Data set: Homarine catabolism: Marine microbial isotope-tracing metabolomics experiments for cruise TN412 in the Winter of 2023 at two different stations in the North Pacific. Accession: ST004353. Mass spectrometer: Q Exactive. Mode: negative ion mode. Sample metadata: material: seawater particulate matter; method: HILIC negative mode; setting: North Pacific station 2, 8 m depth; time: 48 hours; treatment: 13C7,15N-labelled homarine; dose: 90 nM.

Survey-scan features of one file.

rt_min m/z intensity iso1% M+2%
3.47 117.020 5.4e4 - -
3.47 93.028 4.0e4 - -
3.47 116.034 3.9e4 - -
3.48 166.062 6.9e4 - -
3.48 579.811 6.0e4 - -
3.48 112.051 5.4e4 - -
3.48 78.918 4.2e4 - -
3.50 249.977 3.4e5 - -
3.50 227.105 5.4e4 - -
3.50 176.057 5.0e4 - -
3.51 114.935 8.9e4 - -
3.51 200.057 5.0e4 - -
3.53 158.035 4.1e4 - -
3.54 61.017 2.9e5 - -
3.56 211.912 4.7e4 - -
3.57 115.039 4.8e4 - -
3.59 110.024 4.0e4 - -
3.60 61.005 6.6e4 - -
3.60 171.138 5.0e4 - -
3.65 94.040 6.4e4 - -
3.65 314.900 4.0e4 - -
3.67 738.759 5.2e4 - -
3.68 238.128 4.1e4 - -
3.68 95.975 4.1e4 - -
3.70 61.036 9.0e4 - -
3.71 133.991 7.0e4 - -
3.71 151.039 4.8e4 - -
3.71 129.055 4.6e4 - -
3.71 123.970 4.0e4 - -
3.74 61.017 4.3e5 - -
3.74 61.004 6.9e4 - -
3.77 101.023 3.9e4 - -
3.79 293.176 4.8e4 - -
3.79 115.050 4.6e4 - -
3.79 97.003 4.2e4 - -
3.80 61.027 7.2e4 - -
3.80 112.984 4.1e4 - -
3.82 151.050 5.1e4 - -
3.82 176.093 4.5e4 - -
3.82 179.057 4.0e4 - -
3.82 100.003 3.9e4 - -
3.83 473.283 4.6e4 - -
3.83 226.972 4.3e4 - -
3.83 190.943 4.0e4 - -
3.83 212.236 3.9e4 - -
3.85 61.001 4.0e5 - -
3.85 116.927 1.2e5 - -
3.85 112.050 5.3e4 - -
3.88 685.776 5.6e4 - -
3.88 199.170 4.1e4 - -
3.90 61.004 6.6e4 - -
3.91 196.062 4.1e4 - -
3.93 107.037 6.7e4 - -
3.93 143.035 4.2e4 - -
3.96 61.027 6.8e4 - -
3.96 136.990 5.2e4 - -
3.97 239.140 4.8e4 - -
4.00 122.035 2.4e5 - -
4.00 93.045 1.0e5 - -
4.00 215.056 5.8e4 - -
4.00 218.105 4.5e4 - -
4.02 93.033 2.1e5 - -
4.02 134.046 5.7e4 - -
4.02 212.018 4.2e4 - -
4.05 114.935 7.7e4 - -
4.05 171.138 4.8e4 - -
4.05 201.078 4.0e4 - -
4.06 80.964 3.2e5 - -
4.06 233.067 2.7e5 12 -
4.08 61.036 8.8e4 - -
4.08 238.128 4.6e4 - -
4.09 170.996 4.0e4 - -
4.14 214.080 1.2e5 - -
4.16 149.082 5.5e4 - -
4.16 230.936 4.5e4 - -
4.16 632.793 4.3e4 - -
4.19 152.035 4.0e4 - -
4.20 107.037 6.5e4 - -
4.22 95.024 3.5e5 - -
4.22 69.008 2.2e5 - -
4.22 149.046 1.9e5 - -
4.22 76.987 1.8e5 - -
4.22 137.035 1.5e5 - -
4.22 161.046 1.1e5 - -
4.22 160.062 1.0e5 - -
4.22 123.067 6.8e4 - -
4.22 187.073 5.8e4 - -
4.22 176.057 4.8e4 - -
4.22 193.073 4.7e4 - -
4.22 159.030 4.7e4 - -
4.22 119.035 4.1e4 - -
4.22 180.077 4.0e4 - -
4.23 132.019 4.6e4 - -
4.26 78.918 4.3e4 - -
4.26 151.039 4.2e4 - -
4.26 85.003 3.9e4 - -
4.28 98.035 1.1e5 - -
4.28 140.046 1.0e5 - -
4.28 94.004 9.5e4 - -
4.28 93.019 8.1e4 - -
4.28 112.051 7.1e4 - -
4.28 123.019 6.8e4 - -
4.28 72.992 6.6e4 - -
4.28 68.024 5.9e4 - -
4.28 96.019 5.5e4 - -
4.28 239.140 5.2e4 - -
4.28 125.071 5.0e4 - -
4.28 179.057 4.4e4 - -
4.31 114.935 7.5e4 - -
4.31 199.073 6.5e4 - -
4.31 112.039 4.9e4 - -
4.31 250.037 4.6e4 - -
4.31 112.998 4.1e4 - -
4.34 101.023 4.0e4 - -
4.36 337.906 4.2e4 - -
4.39 61.017 3.0e5 - -
4.39 311.169 6.1e4 - -
4.40 214.081 1.1e5 - -
4.42 160.972 4.9e4 - -
4.42 100.003 4.2e4 - -
4.43 135.970 6.6e4 - -
4.43 200.057 4.7e4 - -
4.43 147.056 4.1e4 - -
4.45 61.027 7.7e4 - -
4.45 178.062 4.2e4 - -
4.46 110.975 1.2e5 - -
4.46 184.007 6.6e4 - -
4.49 85.040 5.6e4 - -
4.51 110.024 5.5e4 - -
4.51 110.071 4.1e4 - -
4.51 125.071 3.9e4 - -
4.52 193.073 5.0e4 - -
4.54 84.950 1.8e5 - -
4.54 73.016 5.7e4 - -
4.54 155.035 4.2e4 - -
4.54 123.030 3.9e4 - -
4.55 82.953 3.7e5 - -
4.55 90.009 3.0e5 - -
4.55 61.002 2.4e5 - -
4.55 174.078 1.0e5 - -
4.55 148.062 9.1e4 - -
4.55 108.039 8.5e4 - -
4.55 131.043 5.6e4 - -
4.55 119.035 5.2e4 - -
4.55 68.024 4.6e4 - -
4.55 187.073 3.9e4 - -
4.55 90.970 3.9e4 - -
4.57 157.051 4.2e5 - -
4.57 171.067 3.9e5 - -
4.57 186.078 3.2e5 - -
4.57 96.056 2.7e5 - -
4.57 146.071 2.3e5 - -
4.57 162.067 2.2e5 - -
4.57 172.062 2.2e5 - -
4.57 198.078 2.0e5 - -
4.57 202.073 1.4e5 - -
4.57 165.078 1.2e5 - -
4.57 213.089 1.1e5 - -
4.57 183.067 1.0e5 - -
4.57 191.093 9.6e4 - -
4.57 122.024 8.4e4 - -
4.57 239.106 7.5e4 - -
4.57 201.089 7.4e4 - -
4.57 169.051 7.2e4 - -
4.57 80.916 6.5e4 - -
4.57 147.030 6.3e4 - -
4.57 196.062 6.2e4 - -
4.57 146.054 6.2e4 - -
4.57 211.074 5.8e4 - -
4.57 115.050 5.4e4 - -
4.57 116.034 5.1e4 - -
4.57 229.085 4.9e4 - -
4.57 72.992 4.9e4 - -
4.57 137.071 4.7e4 - -
4.57 377.983 4.7e4 - -
4.57 176.046 4.5e4 - -
4.57 176.057 4.5e4 - -
4.57 255.100 4.3e4 - -
4.57 119.048 3.9e4 - -
4.62 76.987 1.9e5 - -
4.63 143.035 6.3e4 - -
4.63 473.283 4.9e4 - -
4.65 89.013 1.7e5 - -
4.65 121.059 6.3e4 - -
4.65 237.089 5.5e4 - -
4.65 227.105 5.0e4 - -
4.65 166.062 4.7e4 - -
4.65 243.100 4.5e4 - -
4.65 191.057 4.2e4 - -
4.65 158.054 4.1e4 - -
4.66 336.328 8.1e4 - -
4.66 176.082 6.1e4 - -
4.66 579.811 4.5e4 - -
4.68 229.935 4.8e4 - -
4.68 401.871 4.3e4 - -
4.69 107.037 9.5e4 - -
4.69 134.059 6.0e4 - -
4.69 93.028 5.4e4 - -
4.69 146.046 5.4e4 - -
4.69 147.056 4.7e4 - -
4.69 112.039 4.5e4 - -
4.69 176.094 4.1e4 - -
4.71 134.046 1.0e5 - -
4.71 123.067 8.6e4 - -
4.71 178.062 4.0e4 - -
4.71 178.073 3.9e4 - -
4.72 159.030 6.3e4 - -
4.72 112.998 5.2e4 - -
4.72 218.105 4.0e4 - -
4.74 116.034 4.1e4 - -
4.77 146.965 1.1e5 - -
4.77 665.780 6.7e4 - -
4.77 78.918 4.4e4 - -
4.78 151.039 4.2e4 - -
4.80 61.017 3.6e5 - -
4.80 155.001 1.0e5 - -
4.80 116.933 4.2e4 - -
4.81 312.915 4.9e4 - -
4.81 250.037 4.2e4 - -
4.83 87.008 1.7e5 - -
4.88 91.021 1.6e5 - -
4.91 103.039 9.2e4 - -
4.91 193.073 4.4e4 - -
4.92 632.793 4.5e4 - -
4.92 199.170 4.2e4 - -
4.95 227.105 5.7e4 - -
4.95 68.024 4.6e4 - -
4.95 143.035 4.3e4 - -
4.98 61.001 1.4e5 - -
5.00 84.950 3.9e4 - -
5.01 210.078 9.5e4 - -
5.01 377.983 4.2e4 - -
5.01 283.637 3.9e4 - -
5.03 135.043 1.4e5 - -
5.03 213.089 8.8e4 - -
5.03 176.082 6.2e4 - -
5.03 146.054 5.9e4 - -
5.03 125.071 4.7e4 - -
5.03 241.085 4.7e4 - -
5.03 123.030 4.4e4 - -
5.03 238.128 4.1e4 - -
5.03 200.057 4.0e4 - -
5.04 84.019 1.5e5 - -
5.04 98.035 1.3e5 - -
5.04 214.081 1.2e5 - -
5.04 135.050 5.3e4 - -
5.04 115.050 4.9e4 - -
5.04 176.057 4.6e4 - -
5.04 180.077 4.6e4 - -
5.04 87.019 4.4e4 - -
5.04 237.089 4.3e4 - -
5.04 110.071 4.3e4 - -
5.04 112.039 4.1e4 - -
5.06 61.017 4.4e5 - -
5.06 61.017 2.0e5 - -
5.06 74.993 6.6e4 - -
5.06 136.040 6.2e4 - -
5.07 72.992 8.9e4 - -
5.07 96.044 3.9e4 - -
5.09 61.027 6.0e4 - -
5.09 579.811 4.3e4 - -
5.11 61.115 1.7e5 - -
5.11 73.016 4.2e4 - -
5.12 61.036 8.9e4 - -
5.12 178.062 5.1e4 - -
5.12 218.105 4.9e4 - -
5.12 401.871 3.9e4 - -
5.14 211.073 4.5e4 - -
5.17 107.037 9.8e4 - -
5.17 115.039 8.3e4 - -
5.17 109.941 5.9e4 - -
5.17 243.100 4.6e4 - -
5.17 116.034 4.3e4 - -
5.17 147.056 4.1e4 - -
5.17 155.035 4.0e4 - -
5.17 126.030 3.9e4 - -
5.17 197.083 3.9e4 - -
5.18 471.943 4.4e4 - -
5.21 61.004 5.4e4 - -
5.23 632.793 5.3e4 - -
5.26 61.001 1.9e5 - -
5.26 170.996 6.0e4 - -
5.27 61.004 6.6e4 - -
5.27 180.958 6.6e4 - -
5.29 76.987 1.9e5 - -
5.29 107.037 7.4e4 - -
5.29 96.984 4.0e4 - -
5.31 78.918 4.1e4 - -
5.32 93.000 9.2e4 - -
5.32 311.169 5.0e4 - -
5.32 250.036 4.7e4 - -
5.34 201.089 4.6e4 - -
5.34 71.013 4.6e4 - -
5.35 101.980 4.1e4 - -
5.35 90.970 4.0e4 - -
5.37 61.037 5.4e4 - -
5.37 85.040 5.1e4 - -
5.37 227.105 3.9e4 - -
5.38 139.062 4.8e4 - -
5.38 137.071 4.7e4 - -
5.38 226.961 4.3e4 - -
5.43 112.051 1.1e5 - -
5.43 166.062 7.8e4 - -
5.43 193.073 6.3e4 - -
5.43 191.057 5.8e4 - -
5.43 377.983 5.5e4 - -
5.43 93.019 5.5e4 - -
5.43 149.054 5.1e4 - -
5.43 205.073 4.9e4 - -
5.43 135.019 4.2e4 - -
5.43 124.059 4.1e4 - -
5.43 154.061 4.1e4 - -
5.44 300.980 5.0e4 - -
5.44 218.105 4.5e4 - -
5.44 471.944 3.9e4 - -
5.46 230.105 4.2e4 - -
5.47 100.003 5.6e4 - -
5.47 89.023 4.8e4 - -
5.47 632.794 4.7e4 - -
5.49 213.089 8.0e4 - -
5.49 119.048 4.3e4 - -
5.49 112.039 3.9e4 - -
5.50 122.054 4.2e4 - -
5.52 61.001 4.3e5 - -
5.52 68.024 4.5e4 - -
5.52 211.073 4.4e4 - -
5.53 207.066 9.9e4 - -
5.53 110.024 4.7e4 - -
5.53 189.942 4.4e4 - -
5.55 99.055 4.4e4 - -
5.55 188.905 4.4e4 - -
5.55 184.007 4.3e4 - -
5.58 214.081 1.0e5 - -
5.58 235.121 8.6e4 - -
5.60 201.089 6.8e4 - -
5.61 90.970 4.1e4 - -
5.63 96.056 2.6e5 - -
5.63 142.040 8.4e4 - -
5.63 228.089 6.9e4 - -
5.63 169.051 6.6e4 - -
5.63 149.082 5.2e4 - -
5.63 129.018 4.3e4 - -
5.63 157.011 4.3e4 - -
5.64 61.017 3.4e5 - -
5.64 93.008 1.9e5 - -
5.64 134.071 1.9e5 - -
5.64 213.089 9.7e4 - -
5.64 61.998 9.4e4 - -
5.64 196.062 6.6e4 - -
5.64 61.004 6.3e4 - -
5.64 66.017 5.6e4 - -
5.64 131.043 5.5e4 - -
5.64 119.035 5.2e4 - -
5.64 218.105 4.5e4 - -
5.64 101.035 4.3e4 - -
5.64 147.056 4.2e4 - -
5.64 189.089 4.0e4 - -
5.66 151.039 4.2e4 - -
5.66 78.918 4.0e4 - -
5.70 77.968 4.8e4 - -
5.72 61.027 8.7e4 - -
5.72 62.013 5.2e4 - -
5.72 171.138 4.1e4 - -
5.73 61.998 9.5e4 - -
5.75 134.054 4.9e4 - -
5.75 300.980 4.9e4 - -
5.75 176.046 4.3e4 - -
5.76 152.046 1.6e5 - -
5.76 94.004 1.5e5 - -
5.76 98.035 1.3e5 - -
5.76 137.046 1.1e5 - -
5.76 164.046 1.0e5 - -
5.76 154.061 7.7e4 - -
5.76 146.046 7.6e4 - -
5.76 179.057 7.4e4 - -
5.76 125.071 6.6e4 - -
5.76 379.882 6.6e4 - -
5.76 313.910 6.4e4 - -
5.76 273.918 5.4e4 - -
5.76 61.004 5.0e4 - -
5.76 135.019 4.2e4 - -
5.78 213.089 8.5e4 - -
5.78 114.935 7.7e4 - -
5.78 61.027 4.2e4 - -
5.80 419.874 4.2e4 - -
5.81 61.001 3.5e5 - -
5.81 207.945 5.2e4 - -
5.83 62.984 1.6e5 - -
5.83 96.044 4.3e4 - -
5.84 151.050 4.5e4 - -
5.86 61.017 2.1e5 - -
5.86 228.089 4.9e4 - -
5.87 213.089 7.6e4 - -
5.87 99.055 4.1e4 - -
5.90 112.051 5.0e4 - -
5.92 137.940 1.5e5 - -
5.92 96.976 1.3e5 - -
5.92 101.980 5.9e4 - -
5.92 473.283 4.3e4 - -
5.93 300.980 1.5e5 - -
